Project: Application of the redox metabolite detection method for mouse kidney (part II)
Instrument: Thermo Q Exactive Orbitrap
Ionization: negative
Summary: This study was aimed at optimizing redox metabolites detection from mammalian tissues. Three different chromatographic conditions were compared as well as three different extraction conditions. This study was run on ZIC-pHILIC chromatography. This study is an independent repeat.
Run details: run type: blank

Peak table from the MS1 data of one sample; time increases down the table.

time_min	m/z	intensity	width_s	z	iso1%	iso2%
5.47	226.181	3.3e4	4	-	-	-
5.47	227.129	3.1e4	6	-	-	-
5.50	212.835	3.7e4	9	-	-	-
5.50	242.873	2.7e4	7	-	-	-
5.52	214.833	3.4e4	10	-	-	-
5.52	179.056	3.0e4	6	-	-	-
5.52	223.076	2.6e4	3	-	-	-
5.52	262.153	2.6e4	4	-	-	-
5.52	121.041	2.4e4	6	-	-	-
5.55	168.050	3.2e4	48	-	-	-
5.55	149.061	3.0e4	31	-	-	-
5.55	93.018	2.7e4	9	-	-	-
5.55	235.182	2.6e4	4	-	-	-
5.57	179.989	5.7e4	13	-	-	-
5.57	109.041	4.3e4	6	-	-	-
5.57	156.954	4.1e4	13	-	-	-
5.57	283.256	2.5e4	4	-	-	-
5.60	155.071	4.1e4	34	-	-	-
5.60	359.892	3.8e4	4	-	-	-
5.60	187.061	3.3e4	12	-	-	-
5.60	458.839	2.5e4	4	-	-	-
5.60	221.118	2.4e4	6	-	-	-
5.62	205.832	3.2e4	19	-	-	-
5.62	107.050	3.1e4	6	-	-	-
5.62	272.883	3.0e4	7	-	-	-
5.62	292.891	2.5e4	22	-	-	-
5.62	321.211	2.5e4	7	-	-	-
5.65	192.103	4.3e4	13	-	-	-
5.65	173.082	3.4e4	22	-	-	-
5.67	219.940	3.5e4	12	-	-	-
5.67	221.182	3.1e4	7	-	-	-
5.67	170.119	2.6e4	9	-	-	-
5.70	128.997	4.4e4	13	-	-	-
5.70	213.143	3.6e4	21	-	-	-
5.70	114.020	3.5e4	16	-	-	-
5.70	249.171	3.1e4	3	-	-	-
5.70	348.883	2.8e4	16	-	-	-
5.70	78.967	2.4e4	15	-	-	-
5.72	238.870	3.5e4	10	-	-	-
5.72	298.047	2.7e4	4	-	-	-
5.72	254.907	2.6e4	6	-	-	-
5.72	305.212	2.6e4	6	-	-	-
5.75	127.040	4.0e4	24	-	-	-
5.75	88.988	3.7e4	13	-	-	-
5.75	250.948	3.5e4	9	-	-	-
5.75	199.098	3.1e4	12	-	-	-
5.75	103.040	3.0e4	31	-	-	-
5.75	93.018	2.7e4	9	-	-	-
5.75	164.035	2.6e4	6	-	-	-
5.75	123.009	2.4e4	13	-	-	-
5.77	220.147	5.7e4	4	-	-	-
5.77	208.935	4.0e4	18	-	-	-
5.77	111.045	3.2e4	6	-	-	-
5.77	253.145	3.2e4	6	-	-	-
5.77	179.056	3.1e4	10	-	-	-
5.77	448.842	2.9e4	3	-	-	-
5.80	99.009	4.3e4	49	-	-	-
5.80	212.835	3.1e4	12	-	-	-
5.80	127.897	3.1e4	13	-	-	-
5.80	353.201	3.0e4	15	-	-	-
5.80	163.077	2.8e4	16	-	-	-
5.80	174.962	2.7e4	10	-	-	-
5.80	381.862	2.6e4	6	-	-	-
5.80	123.056	2.5e4	7	-	-	-
5.80	306.897	2.4e4	6	-	-	-
5.82	194.869	4.7e4	22	-	-	-
5.82	147.030	4.6e4	72	-	-	-
5.82	341.115	4.2e4	4	-	-	-
5.82	156.954	3.9e4	16	-	-	-
5.82	270.252	3.0e4	10	-	-	-
5.82	290.029	2.7e4	4	-	-	-
5.82	236.096	2.6e4	4	-	-	-
5.82	283.256	2.4e4	6	-	-	-
5.85	376.862	4.8e4	3	-	-	-
5.85	140.966	3.2e4	24	-	-	-
5.85	211.134	2.7e4	6	-	-	-
5.85	466.852	2.5e4	4	-	-	-
5.87	197.958	4.2e4	33	-	-	-
5.87	111.009	3.9e4	19	-	-	-
5.87	277.931	3.4e4	6	-	-	-
5.87	207.012	3.4e4	13	-	-	-
5.87	126.092	3.3e4	7	-	-	-
5.87	234.150	3.0e4	4	-	-	-
5.90	107.050	3.9e4	15	-	-	-
5.90	236.953	3.5e4	4	-	-	-
5.90	179.989	3.3e4	6	-	-	-
5.90	159.103	3.2e4	22	-	-	-
5.90	153.992	3.2e4	30	-	-	-
5.90	233.924	2.9e4	7	-	-	-
5.90	314.931	2.6e4	6	-	-	-
5.90	464.991	2.4e4	15	-	-	-
5.92	275.935	3.5e4	13	-	-	-
5.92	305.212	3.4e4	6	-	-	-
5.92	105.056	2.7e4	6	-	-	-
5.92	235.134	2.4e4	10	-	-	-
5.95	371.066	5.1e4	4	-	-	-
5.95	132.868	4.4e4	18	-	-	-
5.95	172.142	3.8e4	49	-	-	-
5.95	170.028	3.3e4	9	-	-	-
5.95	322.893	2.9e4	4	-	-	-
5.97	72.970	5.1e4	145	-	-	-
5.97	149.097	5.0e4	75	-	-	-
5.97	141.092	4.8e4	33	-	-	-
5.97	128.997	3.7e4	18	-	-	-
5.97	260.918	3.4e4	7	-	-	-
5.97	236.174	3.0e4	4	-	-	-
5.97	254.907	3.0e4	4	-	-	-
5.97	125.024	3.0e4	9	-	-	-
5.97	219.940	2.9e4	7	-	-	-
5.97	234.872	2.5e4	4	-	-	-
5.97	440.861	2.4e4	13	-	-	-
6.00	237.950	2.7e4	10	-	-	-
6.02	156.955	5.4e4	36	-	-	-
6.02	234.932	3.7e4	4	-	-	-
6.02	173.082	3.4e4	13	-	-	-
6.02	250.037	3.1e4	3	-	-	-
6.02	224.166	2.8e4	4	-	-	-
6.02	421.856	2.7e4	4	-	-	-
6.02	221.082	2.6e4	3	-	-	-
6.05	137.036	5.2e4	36	-	-	-
6.05	159.066	3.9e4	13	-	-	-
6.05	526.819	3.3e4	6	-	-	-
6.05	111.045	3.0e4	30	-	-	-
6.05	211.134	3.0e4	10	-	-	-
6.05	402.888	2.5e4	6	-	-	-
6.05	175.025	2.5e4	16	-	-	-
6.07	127.040	3.5e4	12	-	-	-
6.07	238.889	2.9e4	9	-	-	-
6.07	277.145	2.4e4	12	-	-	-
6.07	227.129	2.4e4	7	-	-	-
6.10	166.015	2.9e4	6	-	-	-
6.10	201.113	2.6e4	15	-	-	-
6.10	300.911	2.6e4	3	-	-	-
6.12	92.022	4.1e4	33	-	-	-
6.12	149.097	3.9e4	15	-	-	-
6.12	122.033	3.8e4	33	-	-	-
6.12	353.201	3.2e4	10	-	-	-
6.12	234.922	2.5e4	6	-	-	-
6.15	236.105	3.5e4	7	-	-	-
6.15	239.129	2.5e4	6	-	-	-
6.15	458.840	2.4e4	7	-	-	-
6.17	280.207	3.6e4	21	-	-	-
6.17	269.212	2.8e4	4	-	-	-
6.17	283.256	2.7e4	7	-	-	-
6.20	150.002	3.8e4	24	-	-	-
6.20	101.981	3.2e4	21	-	-	-
6.20	431.030	2.5e4	6	-	-	-
6.20	206.163	2.5e4	12	-	-	-
6.20	88.988	2.5e4	27	-	-	-
6.20	151.077	2.5e4	7	-	-	-
6.22	155.071	4.7e4	19	-	-	-
6.22	187.098	4.7e4	16	-	-	-
6.22	170.028	4.4e4	10	-	-	-
6.22	153.092	3.6e4	9	-	-	-
6.22	203.834	2.7e4	15	-	-	-
6.25	169.123	4.4e4	52	-	-	-
6.25	213.143	4.1e4	9	-	-	-
6.25	237.871	3.9e4	4	-	-	-
6.25	239.202	3.7e4	7	-	-	-
6.25	138.988	3.3e4	9	-	-	-
6.25	99.009	3.3e4	18	-	-	-
6.25	236.870	2.6e4	6	-	-	-
6.25	425.864	2.6e4	4	-	-	-
6.25	239.871	2.6e4	6	-	-	-
6.27	137.967	4.3e4	6	-	-	-
6.27	192.103	3.7e4	19	-	-	-
6.27	234.158	3.2e4	39	-	-	-
6.27	348.883	3.0e4	33	-	-	-
6.27	78.967	2.5e4	21	-	-	-
6.27	464.991	2.4e4	12	-	-	-
6.30	122.025	3.9e4	39	-	-	-
6.30	131.071	3.3e4	21	-	-	-
6.30	224.166	2.8e4	10	-	-	-
6.32	234.932	3.4e4	17	-	-	-
6.32	211.134	4.0e4	10	-	-	-
6.32	141.092	4.0e4	27	-	-	-
6.32	114.020	3.8e4	15	-	-	-
6.32	221.182	3.8e4	28	-	-	-
6.32	128.997	3.4e4	27	-	-	-
6.32	187.061	3.1e4	22	-	-	-
6.32	234.150	3.1e4	9	-	-	-
6.32	111.009	2.5e4	10	-	-	-
6.35	197.987	4.8e4	33	-	-	-
6.35	194.082	3.2e4	18	-	-	-
6.35	442.834	3.2e4	13	-	-	-
6.35	133.066	3.1e4	15	-	-	-
6.35	234.922	2.8e4	4	-	-	-
6.35	424.870	2.5e4	4	-	-	-
6.35	498.833	2.4e4	6	-	-	-
6.37	292.192	5.6e4	58	-	-	-
6.37	207.012	3.4e4	21	-	-	-
6.37	237.871	3.3e4	6	-	-	-
6.37	249.171	3.3e4	4	-	-	-
6.37	359.881	3.1e4	6	-	-	-
6.37	141.056	2.9e4	6	-	-	-
6.37	300.911	2.6e4	6	-	-	-
6.40	359.892	4.2e4	5	-	-	-
6.40	169.135	3.3e4	6	-	-	-
6.40	297.244	3.1e4	4	-	-	-
6.40	431.030	2.9e4	4	-	-	-
6.40	290.029	2.8e4	4	-	-	-
6.40	119.035	2.4e4	9	-	-	-
6.42	127.076	5.2e4	58	-	-	-
6.42	185.118	3.8e4	130	-	-	-
6.42	234.872	3.2e4	28	-	-	-
6.42	440.860	2.8e4	7	-	-	-
6.42	295.138	2.7e4	6	-	-	-
6.45	168.050	4.1e4	9	-	-	-
6.45	197.958	3.9e4	28	-	-	-
6.45	224.166	3.0e4	3	-	-	-
6.45	227.129	2.9e4	9	-	-	-
6.45	288.886	2.5e4	4	-	-	-
6.45	235.134	2.4e4	3	-	-	-
6.47	170.028	4.1e4	12	-	-	-
6.47	300.911	2.5e4	9	-	-	-
6.50	113.024	5.5e4	10	-	-	-
6.50	111.020	3.7e4	40	-	-	-
6.50	88.040	3.6e4	19	-	-	-
6.50	126.092	2.8e4	7	-	-	-
6.52	99.045	3.9e4	48	-	-	-
6.52	141.056	3.7e4	10	-	-	-
6.52	163.077	3.6e4	31	-	-	-
6.52	140.966	3.4e4	21	-	-	-
6.52	145.087	3.3e4	12	-	-	-
6.52	380.906	3.1e4	16	-	-	-
6.52	448.842	2.7e4	10	-	-	-
6.52	239.871	2.7e4	3	-	-	-
6.52	236.953	2.7e4	12	-	-	-
6.52	381.862	2.5e4	7	-	-	-
6.52	402.889	2.4e4	4	-	-	-
6.55	156.954	4.4e4	6	-	-	-
6.55	146.025	4.4e4	45	-	-	-
6.55	116.035	3.7e4	36	-	-	-
6.55	298.157	3.5e4	6	-	-	-
6.55	372.861	3.3e4	3	-	-	-
6.55	312.011	3.2e4	12	-	-	-
6.55	125.061	3.0e4	18	-	-	-
6.55	213.143	2.9e4	6	-	-	-
6.55	234.922	2.8e4	4	-	-	-
6.55	279.907	2.5e4	12	-	-	-
6.57	137.967	5.0e4	22	-	-	-
6.57	163.113	4.5e4	42	-	-	-
6.57	107.050	4.3e4	22	-	-	-
6.57	111.009	3.4e4	10	-	-	-
6.57	502.847	3.1e4	5	-	-	-
6.57	210.932	3.0e4	9	-	-	-
6.57	93.019	2.8e4	6	-	-	-
6.57	458.840	2.7e4	7	-	-	-
6.57	364.874	2.4e4	10	-	-	-
6.60	355.188	4.2e4	3	-	-	-
6.60	116.080	4.2e4	42	-	-	-
6.60	442.835	4.1e4	9	-	-	-
6.60	265.164	3.1e4	7	-	-	-
6.60	196.011	3.0e4	31	-	-	-
6.60	193.123	3.0e4	9	-	-	-
6.60	295.138	2.7e4	6	-	-	-
6.60	300.904	2.5e4	4	-	-	-
6.62	156.954	4.3e4	9	-	-	-
6.62	103.040	3.8e4	36	-	-	-
6.62	236.953	3.3e4	13	-	-	-
6.62	93.019	2.6e4	13	-	-	-
6.62	313.165	2.5e4	4	-	-	-
6.62	476.822	2.4e4	4	-	-	-
6.62	257.240	2.4e4	6	-	-	-
6.65	297.244	3.9e4	4	-	-	-
6.65	150.002	3.7e4	15	-	-	-
6.65	348.883	3.4e4	7	-	-	-
6.65	145.014	2.5e4	13	-	-	-
6.65	322.893	2.4e4	7	-	-	-
6.67	100.961	5.5e4	33	-	-	-
6.67	91.040	4.4e4	21	-	-	-
6.67	155.947	3.4e4	22	-	-	-
6.67	341.115	3.3e4	3	-	-	-
6.67	224.166	3.2e4	7	-	-	-
6.67	155.071	3.1e4	18	-	-	-
6.67	179.989	3.1e4	10	-	-	-
6.67	431.031	3.1e4	7	-	-	-
6.67	138.988	3.0e4	6	-	-	-
6.70	524.829	3.8e4	6	-	-	-
6.70	72.993	3.3e4	18	-	-	-
6.70	199.134	2.8e4	7	-	-	-
6.70	211.145	2.7e4	10	-	-	-
6.70	432.850	2.7e4	6	-	-	-
6.70	223.077	2.6e4	4	-	-	-
6.72	183.103	5.0e4	16	-	-	-
6.72	114.020	3.5e4	18	-	-	-
6.72	199.098	3.5e4	48	-	-	-
6.72	338.896	2.4e4	4	-	-	-
6.75	173.082	5.1e4	7	-	-	-
6.75	170.028	2.9e4	16	-	-	-
6.75	233.191	2.6e4	4	-	-	-
6.75	286.912	2.4e4	3	-	-	-
6.77	380.906	3.1e4	13	-	-	-
6.77	194.082	4.1e4	42	-	-	-
6.77	107.050	3.6e4	22	-	-	-
6.77	122.025	3.4e4	42	-	-	-
6.77	236.105	3.1e4	18	-	-	-
6.77	211.134	2.9e4	18	-	-	-
6.77	421.856	2.7e4	12	-	-	-
6.80	237.950	2.4e4	6	-	-	-
6.82	197.987	4.7e4	13	-	-	-
6.82	113.024	4.3e4	37	-	-	-
6.82	194.869	4.3e4	40	-	-	-
6.82	376.862	3.6e4	6	-	-	-
6.82	163.077	3.4e4	10	-	-	-
6.82	179.056	2.8e4	10	-	-	-
6.82	143.035	2.6e4	10	-	-	-
6.85	152.044	2.4e4	9	-	-	-
6.87	113.061	4.3e4	96	-	-	-
6.87	187.098	3.5e4	6	-	-	-
6.87	178.096	2.8e4	15	-	-	-
6.87	440.861	2.6e4	9	-	-	-
6.90	99.009	4.0e4	45	-	-	-
6.90	145.014	3.4e4	12	-	-	-
6.90	207.012	3.1e4	6	-	-	-
6.90	78.967	2.6e4	9	-	-	-
6.90	236.174	2.6e4	4	-	-	-
6.90	290.029	2.6e4	10	-	-	-
6.92	115.004	5.1e4	159	-	-	-
6.92	122.033	3.6e4	31	-	-	-
6.92	88.040	3.2e4	24	-	-	-
6.92	225.150	2.5e4	12	-	-	-
6.95	127.040	4.5e4	28	-	-	-
6.95	172.143	3.5e4	10	-	-	-
6.95	203.835	2.6e4	10	-	-	-
6.95	327.181	2.5e4	6	-	-	-
6.95	322.893	2.5e4	9	-	-	-
6.97	134.865	4.3e4	13	-	-	-
6.97	205.832	3.6e4	10	-	-	-
6.97	436.830	2.9e4	19	-	-	-
6.97	314.931	2.8e4	22	-	-	-
6.97	260.918	2.6e4	16	-	-	-
6.97	214.833	2.5e4	9	-	-	-
6.97	354.880	2.5e4	4	-	-	-
6.97	260.129	2.4e4	6	-	-	-
7.00	74.991	5.2e4	40	-	-	-
7.00	197.958	3.5e4	10	-	-	-
7.00	335.902	3.1e4	6	-	-	-
7.00	105.056	3.0e4	12	-	-	-
7.00	182.931	3.0e4	7	-	-	-
7.00	123.045	2.7e4	9	-	-	-
7.00	233.191	2.5e4	6	-	-	-
7.02	238.870	3.9e4	19	-	-	-
7.02	99.045	3.7e4	15	-	-	-
7.02	114.020	3.2e4	18	-	-	-
7.02	168.050	3.2e4	21	-	-	-
7.02	359.892	2.8e4	9	-	-	-
7.02	133.066	2.7e4	13	-	-	-
7.02	362.867	2.6e4	4	-	-	-
7.02	207.012	2.5e4	7	-	-	-
7.02	337.899	2.5e4	16	-	-	-
7.05	141.056	4.1e4	25	-	-	-
7.05	526.819	4.1e4	9	-	-	-
7.05	275.935	3.8e4	15	-	-	-
7.05	163.077	3.3e4	13	-	-	-
7.05	251.165	2.4e4	4	-	-	-
7.05	337.206	2.4e4	6	-	-	-
7.05	137.987	2.4e4	7	-	-	-
7.07	185.118	3.3e4	25	-	-	-
7.07	361.888	2.7e4	10	-	-	-
7.07	502.847	2.5e4	9	-	-	-
7.10	344.854	3.9e4	9	-	-	-
7.10	159.066	3.7e4	10	-	-	-
7.10	236.953	2.8e4	13	-	-	-
7.10	169.135	2.7e4	19	-	-	-
7.10	154.015	2.4e4	6	-	-	-
7.10	419.859	2.4e4	6	-	-	-
7.12	140.966	5.1e4	55	-	-	-
7.12	98.025	4.0e4	28	-	-	-
7.12	131.071	3.6e4	33	-	-	-
7.12	127.897	3.1e4	16	-	-	-
7.12	278.928	2.8e4	6	-	-	-
7.12	286.922	2.6e4	6	-	-	-
7.12	253.145	2.4e4	10	-	-	-
7.15	160.950	5.6e4	52	-	-	-
7.15	213.143	3.6e4	58	-	-	-
7.15	234.158	3.1e4	4	-	-	-
7.15	111.020	2.8e4	15	-	-	-
7.15	210.932	2.8e4	19	-	-	-
7.15	126.092	2.6e4	6	-	-	-
7.17	128.997	5.4e4	46	-	-	-
7.17	237.871	3.9e4	13	-	-	-
7.17	143.035	3.6e4	31	-	-	-
7.17	242.221	2.9e4	6	-	-	-
7.17	239.202	2.8e4	10	-	-	-
7.20	155.071	3.7e4	52	-	-	-
7.20	175.025	2.8e4	7	-	-	-
7.20	239.871	2.6e4	3	-	-	-
7.20	359.881	2.4e4	7	-	-	-
7.20	372.067	2.4e4	9	-	-	-
7.22	241.145	4.9e4	6	-	-	-
7.22	223.029	4.9e4	4	-	-	-
7.22	122.033	4.8e4	15	-	-	-
7.22	141.092	4.5e4	42	-	-	-
7.22	127.040	4.3e4	24	-	-	-
7.22	150.002	3.2e4	9	-	-	-
7.22	359.892	3.1e4	7	-	-	-
7.22	116.035	2.9e4	13	-	-	-
7.22	173.046	2.7e4	6	-	-	-
7.22	322.893	2.7e4	4	-	-	-
